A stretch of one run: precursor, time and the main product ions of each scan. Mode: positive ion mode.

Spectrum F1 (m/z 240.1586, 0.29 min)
ABUNDANT (>50%): m/z 121.066, 148.076
LESS ABUNDANT (15-50%): m/z 91.057, 103.056, 118.066, 120.083, 130.068, 131.069, 133.054
LOW ABUNDANCE (<15%): m/z 93.070, 106.069, 119.052, 122.070, 132.056, 134.058, 146.063, 147.066, 149.082

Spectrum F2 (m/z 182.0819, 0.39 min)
ABUNDANT (>50%): m/z 91.058
LESS ABUNDANT (15-50%): m/z 95.053, 107.052, 119.052
LOW ABUNDANCE (<15%): m/z 77.042, 92.060, 94.045, 108.059, 108.080, 109.068, 117.060, 118.066, 120.057, 123.047, 136.076

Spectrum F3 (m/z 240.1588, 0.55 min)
ABUNDANT (>50%): m/z 121.066, 130.067, 133.053, 148.077
LESS ABUNDANT (15-50%): m/z 91.058, 93.072, 103.058, 120.083, 131.051
LOW ABUNDANCE (<15%): m/z 105.062, 117.060, 118.068, 122.071, 131.069, 134.057, 146.061, 147.067, 149.080

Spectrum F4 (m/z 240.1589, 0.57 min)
ABUNDANT (>50%): m/z 121.067, 130.067, 133.054, 148.077
LESS ABUNDANT (15-50%): m/z 91.058, 103.058, 120.083
LOW ABUNDANCE (<15%): m/z 93.074, 106.068, 117.059, 118.067, 119.052, 131.053, 131.071, 135.069, 146.063, 147.070, 149.079

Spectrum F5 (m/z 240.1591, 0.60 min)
ABUNDANT (>50%): m/z 91.058, 121.067, 130.067, 133.054, 148.078
LESS ABUNDANT (15-50%): m/z 93.075, 103.057, 120.083, 149.080
LOW ABUNDANCE (<15%): m/z 77.043, 104.060, 110.073, 117.058, 118.068, 122.070, 131.053, 131.069, 136.080

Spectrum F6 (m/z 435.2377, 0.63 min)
ABUNDANT (>50%): m/z 203.103
LESS ABUNDANT (15-50%): m/z 140.074, 166.054, 188.071, 201.125, 211.143, 213.091, 231.097, 243.134, 244.166, 325.184, 358.208
LOW ABUNDANCE (<15%): m/z 129.104, 136.078, 185.096, 205.100, 229.152, 396.227

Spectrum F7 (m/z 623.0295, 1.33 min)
ABUNDANT (>50%): m/z 540.008, 623.024
LESS ABUNDANT (15-50%): m/z 185.954, 393.971, 413.969, 455.991, 477.990, 520.251, 558.013
LOW ABUNDANCE (<15%): m/z 183.114, 186.008, 288.948, 289.945, 290.918, 300.824, 420.771, 477.000, 594.093

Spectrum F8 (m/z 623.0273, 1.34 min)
ABUNDANT (>50%): m/z 477.987, 540.004, 623.028
LESS ABUNDANT (15-50%): m/z 140.067, 147.012, 198.087, 274.926, 350.949, 352.940, 379.954, 393.952, 455.988, 457.978, 458.126, 475.988, 478.986, 541.004, 558.015

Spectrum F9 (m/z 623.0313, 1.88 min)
ABUNDANT (>50%): m/z 477.988, 540.009, 623.033
LESS ABUNDANT (15-50%): m/z 169.005, 185.046, 282.152, 291.928, 337.872, 351.961, 390.133, 393.969, 455.983, 462.174, 475.992, 479.997, 541.015, 558.010
LOW ABUNDANCE (<15%): m/z 377.835

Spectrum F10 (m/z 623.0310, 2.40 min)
ABUNDANT (>50%): m/z 540.005, 623.031
LESS ABUNDANT (15-50%): m/z 331.948, 393.967, 455.991, 475.997, 558.011
LOW ABUNDANCE (<15%): m/z 321.113, 337.114, 353.954, 395.964, 413.992, 428.136, 450.870, 476.171, 477.990, 533.768, 560.029

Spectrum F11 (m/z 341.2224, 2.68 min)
ABUNDANT (>50%): m/z 110.074
LESS ABUNDANT (15-50%): m/z 228.205, 280.165
LOW ABUNDANCE (<15%): m/z 111.076, 113.076, 114.136, 129.105, 136.077, 141.039, 175.147, 183.111, 185.130, 196.125, 227.228, 263.181, 276.183, 278.120, 315.202

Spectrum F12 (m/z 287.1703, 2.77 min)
ABUNDANT (>50%): m/z 253.164
LESS ABUNDANT (15-50%): m/z 84.086, 86.100, 110.074, 185.098, 227.122, 272.135
LOW ABUNDANCE (<15%): m/z 102.058, 112.093, 143.124, 157.111, 170.059, 183.126, 195.091, 212.101, 254.166, 270.190, 271.154

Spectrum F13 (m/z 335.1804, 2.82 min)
ABUNDANT (>50%): m/z 281.120
LESS ABUNDANT (15-50%): m/z 110.074, 129.106, 136.079, 159.095, 167.093, 181.099, 213.088, 221.105, 223.106, 235.115, 239.114, 263.114, 264.096, 265.118, 296.140, 322.154
LOW ABUNDANCE (<15%): m/z 282.125

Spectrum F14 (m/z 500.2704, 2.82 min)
ABUNDANT (>50%): m/z 129.104, 240.135
LESS ABUNDANT (15-50%): m/z 102.060, 110.073, 197.128, 243.134, 369.177, 399.246, 498.299
LOW ABUNDANCE (<15%): m/z 132.107, 139.086, 195.113, 217.118, 223.117, 287.153, 323.166, 387.192, 500.272

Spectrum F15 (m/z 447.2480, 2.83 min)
ABUNDANT (>50%): m/z 447.250
LESS ABUNDANT (15-50%): m/z 110.074, 129.102, 136.078, 165.058, 201.124, 203.106, 216.096, 217.082, 217.116, 219.133, 229.154, 286.173, 365.719
LOW ABUNDANCE (<15%): m/z 197.127, 366.218, 438.736, 444.299

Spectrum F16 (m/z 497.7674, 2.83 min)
ABUNDANT (>50%): m/z 110.074, 136.078, 240.136, 243.133, 369.174, 399.233, 424.211, 495.212, 497.769
LESS ABUNDANT (15-50%): m/z 202.085, 216.137, 222.121, 259.090, 314.124, 378.251, 378.744, 482.272, 493.280

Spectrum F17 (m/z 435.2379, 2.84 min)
ABUNDANT (>50%): m/z 203.103
LESS ABUNDANT (15-50%): m/z 140.072, 159.080, 185.091, 231.097, 244.165, 325.188, 396.219
LOW ABUNDANCE (<15%): m/z 110.073, 127.089, 129.106, 203.069, 211.143, 226.152, 232.101, 256.124, 326.184, 358.208

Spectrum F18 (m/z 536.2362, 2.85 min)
ABUNDANT (>50%): m/z 145.099, 173.092, 247.073
LESS ABUNDANT (15-50%): m/z 100.078, 104.055, 106.052, 129.105, 174.096, 175.091, 187.109, 201.070, 219.078, 233.113, 419.151
LOW ABUNDANCE (<15%): m/z 127.087, 203.096, 229.124, 248.070

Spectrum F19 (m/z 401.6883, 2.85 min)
ABUNDANT (>50%): m/z 110.073
LESS ABUNDANT (15-50%): m/z 86.100, 129.108, 136.077, 147.113, 155.083, 173.092, 197.127, 208.107, 211.145, 215.135, 225.122, 226.117, 267.110, 286.144, 306.121, 325.179, 399.226

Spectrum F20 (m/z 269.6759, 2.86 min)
ABUNDANT (>50%): m/z 110.074
LESS ABUNDANT (15-50%): m/z 112.090
LOW ABUNDANCE (<15%): m/z 83.065, 91.057, 93.047, 98.066, 115.090, 120.084, 121.040, 123.057, 136.083, 175.117, 180.088, 213.130, 218.087, 225.167, 235.117, 249.138

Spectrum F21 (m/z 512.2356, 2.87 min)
ABUNDANT (>50%): m/z 110.075, 267.108
LESS ABUNDANT (15-50%): m/z 111.081, 116.075, 136.075, 172.113, 187.109, 215.139, 229.153, 253.118, 256.130, 264.117, 439.148, 456.229, 476.222, 507.479, 507.980, 510.303

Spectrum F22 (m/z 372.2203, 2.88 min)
ABUNDANT (>50%): m/z 129.104, 229.154
LESS ABUNDANT (15-50%): m/z 84.085, 110.075, 116.072, 129.066, 132.100, 173.128, 197.127, 200.145, 235.112, 240.133, 258.145, 260.196, 283.149, 313.697
LOW ABUNDANCE (<15%): m/z 120.084, 201.121

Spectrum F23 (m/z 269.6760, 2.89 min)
ABUNDANT (>50%): m/z 110.074
LESS ABUNDANT (15-50%): m/z 112.091, 225.174
LOW ABUNDANCE (<15%): m/z 86.101, 93.049, 111.076, 113.074, 122.075, 123.059, 132.103, 140.084, 157.110, 175.120, 183.152, 185.105, 207.124, 232.117, 235.120

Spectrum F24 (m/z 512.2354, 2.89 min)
ABUNDANT (>50%): m/z 110.074, 116.074, 267.109
LESS ABUNDANT (15-50%): m/z 136.077, 155.082, 187.105, 215.143, 230.110, 243.127, 268.169, 277.116, 376.182, 439.153, 487.248, 504.198, 507.730, 507.983, 510.298

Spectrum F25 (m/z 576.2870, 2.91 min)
ABUNDANT (>50%): m/z 576.286
LESS ABUNDANT (15-50%): m/z 348.167
LOW ABUNDANCE (<15%): m/z 110.076, 129.105, 147.114, 230.112, 234.147, 316.130, 320.169, 321.175, 349.167, 462.219, 471.232, 471.735, 560.241, 567.775, 574.274, 574.322

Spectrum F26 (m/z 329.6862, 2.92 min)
ABUNDANT (>50%): m/z 129.104, 215.138, 268.139
LESS ABUNDANT (15-50%): m/z 120.086, 136.079, 147.114, 169.102, 186.131, 200.141, 209.091, 229.153, 240.142, 241.147, 269.141
LOW ABUNDANCE (<15%): m/z 192.080, 231.112, 271.144, 327.127

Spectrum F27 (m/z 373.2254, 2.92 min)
ABUNDANT (>50%): m/z 129.105, 201.124
LESS ABUNDANT (15-50%): m/z 84.086, 130.107, 141.106, 156.104, 197.130, 215.137, 240.135, 260.200, 371.222
LOW ABUNDANCE (<15%): m/z 120.079, 132.104, 147.117, 223.111, 272.140, 276.154, 279.145

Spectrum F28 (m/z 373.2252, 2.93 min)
ABUNDANT (>50%): m/z 129.104, 201.124
LESS ABUNDANT (15-50%): m/z 84.086, 86.100, 183.113, 215.139, 240.133, 260.197
LOW ABUNDANCE (<15%): m/z 88.045, 130.105, 132.104, 141.103, 156.101, 173.127, 202.125, 229.154, 242.185, 243.173

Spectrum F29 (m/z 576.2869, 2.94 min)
ABUNDANT (>50%): m/z 576.285
LESS ABUNDANT (15-50%): m/z 348.165
LOW ABUNDANCE (<15%): m/z 86.100, 110.073, 147.116, 156.075, 187.109, 201.125, 219.134, 229.118, 229.155, 230.112, 243.136, 320.173, 321.176, 517.231, 573.317, 574.319

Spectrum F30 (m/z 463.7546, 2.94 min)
ABUNDANT (>50%): m/z 215.137
LOW ABUNDANCE (<15%): m/z 110.073, 120.085, 136.085, 187.114, 199.072, 201.124, 202.082, 216.144, 217.083, 222.111, 228.131, 244.146, 253.138, 256.090, 265.149, 321.152, 420.721

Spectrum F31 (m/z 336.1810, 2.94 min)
ABUNDANT (>50%): m/z 129.105, 285.201
LESS ABUNDANT (15-50%): m/z 84.085, 103.056, 110.075, 120.085, 130.088, 136.077, 159.089, 169.109, 175.085, 188.073, 197.105, 201.124, 214.128, 239.113, 313.195
LOW ABUNDANCE (<15%): m/z 147.113

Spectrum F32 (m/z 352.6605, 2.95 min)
ABUNDANT (>50%): m/z 120.084, 129.105
LESS ABUNDANT (15-50%): m/z 106.069, 110.075, 132.102, 136.077, 192.046, 195.092, 197.160, 202.112, 207.113, 209.127, 213.084, 215.138, 253.125, 258.097, 275.125, 314.135

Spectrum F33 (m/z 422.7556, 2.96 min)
ABUNDANT (>50%): m/z 129.104, 244.164, 422.757
LESS ABUNDANT (15-50%): m/z 86.103, 104.056, 120.085, 136.077, 155.082, 197.131, 201.120, 215.142, 227.173, 229.158, 233.109, 247.105, 249.118, 271.189, 357.222

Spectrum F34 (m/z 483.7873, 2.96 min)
ABUNDANT (>50%): m/z 129.104, 456.292, 483.787
LESS ABUNDANT (15-50%): m/z 136.078, 229.150, 243.131, 254.151, 439.265, 457.287
LOW ABUNDANCE (<15%): m/z 86.101, 143.120, 175.119, 201.122, 215.140, 230.147, 282.142, 383.193, 458.296

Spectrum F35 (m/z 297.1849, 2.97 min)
ABUNDANT (>50%): m/z 136.078
LESS ABUNDANT (15-50%): m/z 119.052, 120.082, 129.104
LOW ABUNDANCE (<15%): m/z 86.103, 91.060, 92.064, 103.058, 110.073, 137.083, 153.099, 159.168, 163.096, 182.136, 234.097, 260.196, 270.180, 290.975

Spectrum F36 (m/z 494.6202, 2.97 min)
ABUNDANT (>50%): m/z 129.104, 456.290
LESS ABUNDANT (15-50%): m/z 86.101, 136.077, 182.082, 187.108, 215.105, 215.139, 217.112, 230.114, 235.104, 242.148, 268.141, 277.115, 359.233, 386.173, 457.286, 492.212

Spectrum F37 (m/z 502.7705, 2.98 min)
ABUNDANT (>50%): m/z 118.088, 129.105, 173.093, 185.129, 189.124, 399.706, 400.205
LESS ABUNDANT (15-50%): m/z 101.074, 145.099, 157.135, 201.121, 242.149, 280.164, 299.168, 313.186, 358.187, 408.716, 500.303

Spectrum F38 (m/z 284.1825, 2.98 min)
ABUNDANT (>50%): m/z 110.074, 120.084, 197.104
LESS ABUNDANT (15-50%): m/z 84.087, 86.099, 111.079, 112.090, 115.088, 116.072, 136.077, 138.070, 175.121, 185.103, 198.106, 212.140, 214.129, 235.120, 269.120

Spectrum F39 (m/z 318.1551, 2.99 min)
ABUNDANT (>50%): m/z 110.074, 129.105
LESS ABUNDANT (15-50%): m/z 84.049, 120.082, 173.130, 188.071
LOW ABUNDANCE (<15%): m/z 86.100, 112.086, 122.070, 136.078, 143.121, 175.085, 209.133, 213.136, 225.169, 254.144, 277.175, 286.154

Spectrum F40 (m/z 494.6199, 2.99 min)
ABUNDANT (>50%): m/z 86.101, 129.104, 187.109, 197.133, 215.107, 215.142, 263.142, 268.136, 281.149, 399.234, 456.286
LESS ABUNDANT (15-50%): m/z 173.093, 175.117, 229.152, 243.131, 251.115, 342.668, 364.201

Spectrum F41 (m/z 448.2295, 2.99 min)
ABUNDANT (>50%): m/z 203.102, 217.082
LESS ABUNDANT (15-50%): m/z 110.073, 120.083, 132.101, 141.103, 165.058, 173.126, 187.142, 197.123, 201.124, 219.131, 229.114, 231.167, 270.157, 346.205, 369.166, 392.723

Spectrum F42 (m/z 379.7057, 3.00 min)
ABUNDANT (>50%): m/z 120.083, 136.077, 159.115, 201.123
LESS ABUNDANT (15-50%): m/z 84.085, 86.099, 110.073, 129.103, 130.087, 147.116, 160.116, 187.111, 215.141, 235.142, 241.131, 244.164, 258.156, 263.142

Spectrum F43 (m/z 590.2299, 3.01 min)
ABUNDANT (>50%): m/z 158.048, 203.065, 231.060, 273.071
LESS ABUNDANT (15-50%): m/z 86.099, 88.045, 101.075, 110.075, 115.090, 129.105, 158.120, 187.143, 201.127, 213.092, 229.120, 240.096, 243.140, 388.097

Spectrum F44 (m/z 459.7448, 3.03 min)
ABUNDANT (>50%): m/z 215.140, 229.117, 272.162
LESS ABUNDANT (15-50%): m/z 118.090, 129.104, 132.103, 173.129, 175.107, 187.104, 201.128, 203.109, 229.155, 230.078, 231.062, 231.168, 285.163, 457.289, 457.784

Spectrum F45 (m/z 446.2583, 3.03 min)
ABUNDANT (>50%): m/z 110.074, 129.104, 173.131, 201.121
LESS ABUNDANT (15-50%): m/z 86.102, 120.083, 132.105, 143.122, 145.062, 156.079, 171.111, 188.104, 198.086, 216.098, 217.084, 228.137, 258.145, 315.163

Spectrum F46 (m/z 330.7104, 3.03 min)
ABUNDANT (>50%): m/z 120.084, 129.104, 229.152
LESS ABUNDANT (15-50%): m/z 86.099, 105.033, 113.073, 136.078, 149.060, 157.108, 187.141, 201.130, 211.116, 215.139, 234.173, 240.147, 263.138, 268.174, 285.203

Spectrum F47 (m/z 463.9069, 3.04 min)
ABUNDANT (>50%): m/z 120.083, 215.138
LESS ABUNDANT (15-50%): m/z 110.075, 173.133, 174.088, 187.110, 187.143, 197.129, 201.123, 202.081, 217.085, 235.108, 243.132, 265.152, 304.129, 356.142, 424.143, 454.239

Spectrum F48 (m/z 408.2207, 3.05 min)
ABUNDANT (>50%): m/z 201.124, 386.175
LESS ABUNDANT (15-50%): m/z 86.101, 129.104, 132.105, 143.121, 189.124, 272.134, 341.160, 358.179, 369.153, 387.181
LOW ABUNDANCE (<15%): m/z 110.074, 120.083, 136.078, 229.153, 236.138, 255.111

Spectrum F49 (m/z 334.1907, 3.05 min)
ABUNDANT (>50%): m/z 129.104, 239.113
LESS ABUNDANT (15-50%): m/z 86.101, 110.075, 120.083, 136.077, 156.078, 167.093, 169.134, 188.074, 193.109, 197.124, 221.099, 240.124, 296.134, 304.136, 322.152, 327.252

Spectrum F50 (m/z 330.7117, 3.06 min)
ABUNDANT (>50%): m/z 84.084, 110.073, 112.089, 120.082, 129.105, 136.078, 215.141, 285.205
LESS ABUNDANT (15-50%): m/z 84.047, 86.104, 149.061, 157.110, 191.121, 197.130, 201.126, 229.153, 263.142, 268.176

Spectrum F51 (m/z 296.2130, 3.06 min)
ABUNDANT (>50%): m/z 129.103, 158.117, 296.213
LESS ABUNDANT (15-50%): m/z 86.107, 98.100, 99.085, 103.057, 111.076, 113.063, 120.083, 123.118, 147.115, 172.172, 186.140, 187.145, 200.164, 235.075, 262.139

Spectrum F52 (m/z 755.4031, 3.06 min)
ABUNDANT (>50%): m/z 230.114, 526.295
LESS ABUNDANT (15-50%): m/z 214.117, 313.188, 325.148, 327.205, 342.173, 343.197, 398.166, 398.238, 413.211, 438.239, 498.299, 499.300, 509.270, 515.248, 527.298, 755.402

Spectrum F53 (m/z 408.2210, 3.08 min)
ABUNDANT (>50%): m/z 201.124, 386.178
LESS ABUNDANT (15-50%): m/z 86.102, 129.101, 132.106, 136.078, 143.119, 182.080, 229.119, 272.137, 358.181, 387.185
LOW ABUNDANCE (<15%): m/z 120.082, 147.114, 155.083, 189.121, 195.079, 236.137

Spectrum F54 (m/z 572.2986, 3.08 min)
ABUNDANT (>50%): m/z 129.107, 187.110, 203.103, 229.153, 231.099, 243.136, 328.224, 442.227, 464.722, 569.308
LESS ABUNDANT (15-50%): m/z 244.162, 245.075, 456.230, 458.230, 507.272, 553.276, 570.322, 570.782

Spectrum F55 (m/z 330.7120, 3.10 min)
ABUNDANT (>50%): m/z 129.104, 157.109, 215.140, 268.176, 285.202
LESS ABUNDANT (15-50%): m/z 112.090, 120.081, 136.078, 149.060, 156.076, 174.136, 183.151, 224.173, 234.176, 235.118, 263.140, 284.213
LOW ABUNDANCE (<15%): m/z 330.714

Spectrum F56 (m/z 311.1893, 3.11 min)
ABUNDANT (>50%): m/z 110.074, 209.104, 235.118
LESS ABUNDANT (15-50%): m/z 84.084, 86.101, 120.083, 129.106, 130.107, 138.070, 157.137, 166.061, 181.110, 207.128, 227.111
LOW ABUNDANCE (<15%): m/z 136.087, 162.106, 191.091, 219.092

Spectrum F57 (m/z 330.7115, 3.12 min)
ABUNDANT (>50%): m/z 86.100, 129.103, 157.109, 174.137, 268.176, 285.202
LESS ABUNDANT (15-50%): m/z 112.091, 120.083, 136.076, 140.085, 208.144, 214.191, 226.158, 234.174, 251.157, 263.136, 284.222, 286.203

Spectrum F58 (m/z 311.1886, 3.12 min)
ABUNDANT (>50%): m/z 110.075, 235.119
LESS ABUNDANT (15-50%): m/z 86.101, 120.084, 129.107, 136.076, 157.136, 166.061, 181.108, 207.124, 209.102
LOW ABUNDANCE (<15%): m/z 111.081, 122.071, 158.136, 162.106, 219.092, 227.118, 304.174

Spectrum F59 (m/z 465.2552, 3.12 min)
ABUNDANT (>50%): m/z 86.101, 120.083, 136.077, 202.082, 215.137, 243.134, 265.153
LESS ABUNDANT (15-50%): m/z 129.103, 157.063, 174.087, 184.071, 186.125, 207.113, 235.105, 244.131, 304.127, 331.142, 349.149

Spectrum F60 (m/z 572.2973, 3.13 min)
ABUNDANT (>50%): m/z 129.103, 187.107, 203.105, 216.134, 229.156, 416.198, 464.721
LESS ABUNDANT (15-50%): m/z 102.056, 231.099, 231.166, 337.685, 343.167, 442.226, 456.211, 457.225, 525.261, 569.336, 570.787

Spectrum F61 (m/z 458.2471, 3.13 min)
ABUNDANT (>50%): m/z 201.126, 215.139, 229.154
LESS ABUNDANT (15-50%): m/z 102.057, 120.085, 129.105, 132.103, 181.058, 185.164, 187.072, 203.107, 229.115, 233.148, 240.131, 245.186, 280.130, 325.150, 345.227

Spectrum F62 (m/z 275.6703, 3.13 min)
ABUNDANT (>50%): m/z 110.074, 120.082, 235.120
LESS ABUNDANT (15-50%): m/z 91.056, 103.057, 107.053, 132.084, 136.079, 162.106, 166.063, 166.086, 181.111, 237.125
LOW ABUNDANCE (<15%): m/z 124.091, 138.072, 156.009, 210.160, 236.118

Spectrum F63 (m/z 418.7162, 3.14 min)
ABUNDANT (>50%): m/z 187.145
LESS ABUNDANT (15-50%): m/z 86.100, 110.074, 120.082, 129.105, 143.121, 172.072, 187.107, 188.147, 199.179, 201.123, 215.137, 229.118, 249.127, 284.123
LOW ABUNDANCE (<15%): m/z 87.103, 136.076, 229.157

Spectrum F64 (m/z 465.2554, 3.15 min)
ABUNDANT (>50%): m/z 120.082, 202.083, 265.153, 349.150
LESS ABUNDANT (15-50%): m/z 136.077, 157.061, 174.087, 187.107, 201.121, 207.112, 215.138, 235.105, 243.132, 263.137, 281.147, 331.138, 332.125, 361.179

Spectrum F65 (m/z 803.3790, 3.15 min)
ABUNDANT (>50%): m/z 415.254, 559.307, 573.214, 668.289, 686.298, 803.371
LESS ABUNDANT (15-50%): m/z 242.113, 355.197, 416.257, 472.275, 486.185, 555.209, 560.314, 640.294, 658.294, 669.301, 687.298, 785.364

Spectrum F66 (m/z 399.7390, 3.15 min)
ABUNDANT (>50%): m/z 86.101, 110.076, 120.082, 129.104, 136.079, 157.134, 201.124
LESS ABUNDANT (15-50%): m/z 84.049, 130.089, 143.120, 158.094, 166.084, 169.098, 175.120, 185.125, 230.151, 253.168, 313.230

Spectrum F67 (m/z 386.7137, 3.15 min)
ABUNDANT (>50%): m/z 136.078, 173.128, 229.155, 235.143
LESS ABUNDANT (15-50%): m/z 102.058, 110.075, 120.083, 129.069, 129.104, 130.089, 147.114, 201.121, 215.138, 217.083, 251.097, 273.166, 310.168, 366.178

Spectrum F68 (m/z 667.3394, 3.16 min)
ABUNDANT (>50%): m/z 230.114
LESS ABUNDANT (15-50%): m/z 297.158, 325.151
LOW ABUNDANCE (<15%): m/z 86.103, 129.103, 143.120, 167.086, 213.087, 215.141, 216.092, 229.155, 231.114, 251.106, 263.138, 290.118, 298.158, 343.197, 410.241

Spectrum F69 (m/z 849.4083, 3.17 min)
ABUNDANT (>50%): m/z 849.407
LESS ABUNDANT (15-50%): m/z 348.165, 502.251
LOW ABUNDANCE (<15%): m/z 349.175, 405.193, 445.214, 457.238, 484.234, 560.248, 639.311, 640.305, 661.288, 662.292, 700.304, 718.309, 736.325, 807.993, 831.412

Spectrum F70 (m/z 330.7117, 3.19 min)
ABUNDANT (>50%): m/z 157.110, 268.176, 285.203
LESS ABUNDANT (15-50%): m/z 112.090, 120.082, 129.104, 140.085, 174.135, 208.145, 234.175, 263.139, 284.218
LOW ABUNDANCE (<15%): m/z 86.099, 115.091, 191.141, 209.130, 226.154, 286.204

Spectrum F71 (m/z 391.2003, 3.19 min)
ABUNDANT (>50%): m/z 127.088, 229.154
LESS ABUNDANT (15-50%): m/z 104.058, 110.073, 120.083, 129.106, 132.104, 136.077, 143.120, 175.090, 183.152, 189.124, 203.085, 233.129, 260.107
LOW ABUNDANCE (<15%): m/z 86.102, 201.127, 227.104

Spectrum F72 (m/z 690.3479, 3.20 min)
ABUNDANT (>50%): m/z 435.193
LESS ABUNDANT (15-50%): m/z 157.135, 185.095, 185.128, 215.140, 251.107, 268.129, 286.138, 298.174, 320.125, 338.141, 436.192, 437.195, 475.254, 506.223, 672.298, 688.355, 688.394

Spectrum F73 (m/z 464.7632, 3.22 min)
ABUNDANT (>50%): m/z 86.100, 120.082, 132.104, 143.119, 189.125
LESS ABUNDANT (15-50%): m/z 129.104, 157.135, 166.086, 169.060, 173.092, 201.122, 216.092, 244.093, 253.164, 263.137, 293.182, 299.172, 385.217

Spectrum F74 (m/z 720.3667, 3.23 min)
ABUNDANT (>50%): m/z 720.362
LESS ABUNDANT (15-50%): m/z 136.077, 171.114, 183.152, 215.138, 226.157, 229.115, 229.150, 230.114, 240.103, 263.138, 315.167, 387.190, 410.176, 420.148, 455.205, 472.247, 494.301

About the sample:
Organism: Homo sapiens
Mass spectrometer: maXis
Preparation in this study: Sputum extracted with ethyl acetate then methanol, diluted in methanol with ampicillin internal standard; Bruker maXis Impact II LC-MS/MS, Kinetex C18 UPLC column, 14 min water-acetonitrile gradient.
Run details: method: Bruker maXis Impact II, C18 reversed-phase LC-MS/MS; material: sputum; extract: ethyl acetate and methanol; clinical group: cystic fibrosis
Study: Longitudinal CF Sputum Samples
Repository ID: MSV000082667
